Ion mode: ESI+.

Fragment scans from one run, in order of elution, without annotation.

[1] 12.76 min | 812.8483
Mz = [150.1292, 151.1302, 158.9642, 226.9546, 270.9821, 360.3476, 362.9310, 430.9194, 469.9347, 472.9100, 537.9186, 540.9002, 608.8875, 610.9034];
abundance = [100, 77, 35, 58, 26, 26, 33, 39, 38, 32, 35, 67, 34, 33];

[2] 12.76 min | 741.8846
Mz = [135.0060, 158.9686, 200.9554, 226.9552, 242.9331, 265.9663, 294.9383, 333.9583, 336.9311, 401.9398, 404.9288, 469.9314, 668.9568, 738.7947];
abundance = [16, 47, 58, 100, 17, 93, 44, 31, 40, 26, 26, 17, 19, 16];

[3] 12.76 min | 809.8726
Mz = [129.9961, 150.1288, 226.9539, 232.0006, 242.9258, 265.9651, 294.9321, 335.1705, 336.9301, 401.9396, 404.9185, 430.9212, 469.9266, 472.9135];
abundance = [22, 100, 49, 18, 19, 32, 23, 19, 20, 46, 41, 24, 35, 41];

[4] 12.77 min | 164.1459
Mz = [104.0627, 105.0721, 106.0649, 118.0684, 120.0806, 121.0869, 122.0612, 134.0979, 135.1058, 136.1098, 148.1117, 149.1195, 150.1273, 164.1454];
abundance = [11, 9, 12, 9, 38, 20, 9, 84, 100, 18, 16, 10, 18, 26];

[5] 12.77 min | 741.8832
Mz = [129.9885, 200.9525, 226.9532, 227.9534, 242.8680, 265.9640, 266.9685, 270.9838, 291.1589, 333.9474, 336.9286, 354.8937, 404.9112, 703.5984];
abundance = [27, 85, 74, 25, 33, 99, 24, 27, 27, 27, 100, 26, 72, 27];

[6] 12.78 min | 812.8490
Mz = [98.0553, 120.0772, 150.1282, 151.1346, 226.9538, 265.9718, 362.9312, 404.9092, 446.8811, 474.9538, 537.9244, 540.9119, 608.8904, 610.9108];
abundance = [27, 26, 100, 42, 98, 37, 45, 26, 44, 29, 28, 40, 36, 29];

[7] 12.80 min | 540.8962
Mz = [129.9904, 135.0052, 158.9681, 181.0462, 200.9562, 226.9590, 242.9455, 265.9660, 266.9822, 282.3140, 337.1043, 492.5581, 520.6231, 538.6089];
abundance = [42, 35, 25, 19, 100, 52, 19, 19, 20, 19, 20, 19, 19, 22];

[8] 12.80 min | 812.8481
Mz = [150.1289, 151.1324, 226.9528, 270.9838, 362.9285, 401.9424, 404.9146, 469.9296, 474.9465, 498.9034, 537.9156, 540.8989, 608.8706, 673.8816];
abundance = [100, 28, 41, 21, 13, 13, 14, 16, 14, 12, 23, 27, 26, 13];

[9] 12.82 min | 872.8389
Mz = [158.9645, 226.9535, 294.9402, 363.9417, 430.9176, 463.8894, 498.9067, 566.8976, 567.9033, 770.8654, 777.7955, 797.1126, 830.2968, 838.8629];
abundance = [46, 100, 26, 27, 33, 27, 36, 56, 29, 26, 31, 36, 34, 28];

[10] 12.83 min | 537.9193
Mz = [125.0231, 129.9911, 131.0033, 132.9902, 133.9813, 158.9663, 159.0452, 197.9781, 200.9536, 226.9525, 265.9672, 281.2950, 282.3181, 503.2961];
abundance = [17, 44, 17, 20, 15, 85, 22, 30, 100, 47, 25, 17, 18, 19];

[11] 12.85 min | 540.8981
Mz = [129.9939, 130.9934, 135.0035, 136.0092, 158.9683, 200.9532, 210.0850, 226.9596, 255.1145, 265.9639, 270.9861, 287.2813, 315.8938, 538.5985];
abundance = [16, 21, 16, 15, 21, 100, 17, 28, 14, 24, 31, 20, 17, 32];

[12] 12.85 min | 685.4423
Mz = [135.0037, 158.9682, 226.9528, 265.9686, 325.1647, 345.2170, 401.9247, 432.8570, 458.2145, 547.1775, 558.8777, 573.2006, 682.4282, 685.4412];
abundance = [26, 44, 41, 32, 26, 33, 26, 29, 35, 29, 26, 29, 44, 100];
